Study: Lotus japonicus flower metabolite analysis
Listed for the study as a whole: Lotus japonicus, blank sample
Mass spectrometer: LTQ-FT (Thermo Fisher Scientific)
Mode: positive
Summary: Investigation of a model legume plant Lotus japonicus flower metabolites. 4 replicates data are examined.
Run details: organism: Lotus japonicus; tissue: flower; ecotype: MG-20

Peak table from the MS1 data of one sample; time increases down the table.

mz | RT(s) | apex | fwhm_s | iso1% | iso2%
249.206 | 2600 | 5.2e4 | 3 | - | -
295.267 | 2600 | 2.7e4 | 39 | - | -
260.113 | 2601 | 7.0e4 | 3 | - | -
285.209 | 2601 | 6.2e4 | 2 | - | -
252.217 | 2601 | 1.8e4 | 5 | - | -
240.180 | 2602 | 1.3e5 | 3 | - | -
266.233 | 2603 | 4.6e4 | 5 | - | -
224.186 | 2604 | 1.1e5 | 3 | - | -
327.202 | 2604 | 2.5e4 | 2 | - | -
249.206 | 2604 | 5.4e4 | 4 | - | -
252.217 | 2604 | 2.1e4 | 10 | - | -
329.235 | 2607 | 3.0e4 | 3 | - | -
284.207 | 2607 | 6.5e4 | 12 | - | -
328.250 | 2608 | 1.4e5 | 3 | - | -
249.206 | 2608 | 5.4e4 | 8 | - | -
261.131 | 2608 | 1.6e4 | 37 | - | -
239.149 | 2610 | 7.2e4 | 3 | - | -
266.233 | 2612 | 4.4e4 | 18 | - | -
240.181 | 2613 | 1.6e4 | 36 | - | -
300.202 | 2613 | 1.7e4 | 7 | - | -
249.206 | 2615 | 5.1e4 | 4 | - | -
260.113 | 2617 | 1.4e4 | 7 | - | -
252.216 | 2618 | 4.3e4 | 8 | - | -
249.206 | 2618 | 5.8e4 | 3 | - | -
305.156 | 2620 | 7.5e4 | 3 | - | -
300.202 | 2621 | 1.2e5 | 3 | - | -
250.210 | 2623 | 4.3e4 | 3 | - | -
329.237 | 2623 | 2.5e4 | 3 | - | -
294.264 | 2623 | 1.4e5 | 43 | 17 | -
260.112 | 2624 | 8.1e4 | 3 | - | -
283.174 | 2624 | 3.0e4 | 4 | - | -
391.284 | 2624 | 1.6e4 | 176 | - | -
373.263 | 2625 | 1.4e4 | 3 | - | -
372.244 | 2628 | 6.5e4 | 6 | - | -
250.209 | 2628 | 4.5e4 | 3 | - | -
261.131 | 2628 | 1.6e4 | 42 | - | -
344.229 | 2629 | 6.8e4 | 3 | - | -
249.206 | 2629 | 5.0e4 | 10 | - | -
295.267 | 2629 | 2.2e4 | 18 | - | -
266.233 | 2630 | 4.2e4 | 7 | - | -
252.217 | 2630 | 1.9e4 | 9 | - | -
271.188 | 2631 | 4.1e4 | 8 | - | -
249.206 | 2632 | 4.8e4 | 4 | - | -
293.209 | 2634 | 6.3e4 | 3 | - | -
300.202 | 2635 | 7.7e4 | 3 | - | -
432.281 | 2636 | 1.6e4 | 2 | - | -
249.206 | 2636 | 5.5e4 | 4 | - | -
349.183 | 2638 | 2.7e4 | 3 | - | -
256.173 | 2639 | 6.5e4 | 3 | - | -
305.157 | 2639 | 1.7e4 | 41 | - | -
249.206 | 2641 | 4.7e4 | 5 | - | -
266.233 | 2645 | 4.3e4 | 8 | - | -
271.188 | 2648 | 4.6e4 | 14 | - | -
249.206 | 2649 | 5.5e4 | 6 | - | -
240.181 | 2649 | 1.6e4 | 6 | - | -
252.216 | 2649 | 7.8e4 | 3 | - | -
249.206 | 2652 | 5.7e4 | 4 | - | -
271.188 | 2652 | 4.5e4 | 8 | - | -
349.184 | 2654 | 3.8e4 | 3 | - | -
252.217 | 2656 | 7.7e4 | 3 | - | -
285.210 | 2656 | 4.9e4 | 3 | - | -
260.114 | 2658 | 6.3e4 | 3 | - | -
271.188 | 2658 | 3.9e4 | 3 | - | -
295.267 | 2658 | 2.3e4 | 25 | - | -
478.293 | 2660 | 2.4e4 | 11 | 30 | -
300.203 | 2661 | 7.7e4 | 3 | - | -
207.160 | 2662 | 8.7e4 | 3 | - | -
266.233 | 2662 | 4.3e4 | 5 | - | -
294.264 | 2663 | 1.4e5 | 19 | - | -
250.209 | 2664 | 4.7e4 | 2 | - | -
249.206 | 2664 | 4.8e4 | 6 | - | -
660.447 | 2664 | 1.7e4 | 11 | 46 | -
388.256 | 2665 | 3.3e4 | 3 | - | -
249.206 | 2668 | 5.4e4 | 8 | - | -
271.188 | 2669 | 4.6e4 | 7 | - | -
240.181 | 2669 | 1.4e4 | 30 | - | -
272.192 | 2671 | 6.1e4 | 3 | - | -
303.253 | 2671 | 4.5e4 | 13 | 23 | -
266.233 | 2672 | 4.6e4 | 9 | - | -
305.157 | 2675 | 1.1e5 | 3 | - | -
250.211 | 2677 | 4.6e4 | 3 | - | -
329.238 | 2677 | 2.4e4 | 3 | - | -
271.188 | 2680 | 4.9e4 | 17 | - | -
295.267 | 2680 | 2.1e4 | 11 | - | -
300.202 | 2684 | 9.3e4 | 3 | - | -
327.199 | 2684 | 1.4e4 | 3 | - | -
294.264 | 2684 | 1.2e5 | 17 | - | -
266.233 | 2684 | 4.1e4 | 6 | - | -
315.086 | 2684 | 2.1e4 | 7 | - | -
239.150 | 2686 | 6.5e4 | 3 | - | -
315.087 | 2688 | 8.2e4 | 3 | - | -
344.227 | 2691 | 7.5e4 | 3 | - | -
239.147 | 2691 | 6.7e4 | 3 | - | -
349.184 | 2691 | 3.3e4 | 3 | - | -
271.188 | 2693 | 4.8e4 | 6 | 15 | -
266.233 | 2693 | 4.2e4 | 13 | - | -
285.210 | 2694 | 3.4e4 | 3 | - | -
295.267 | 2697 | 3.7e4 | 27 | - | -
249.206 | 2697 | 5.1e4 | 10 | - | -
349.183 | 2699 | 2.8e4 | 3 | - | -
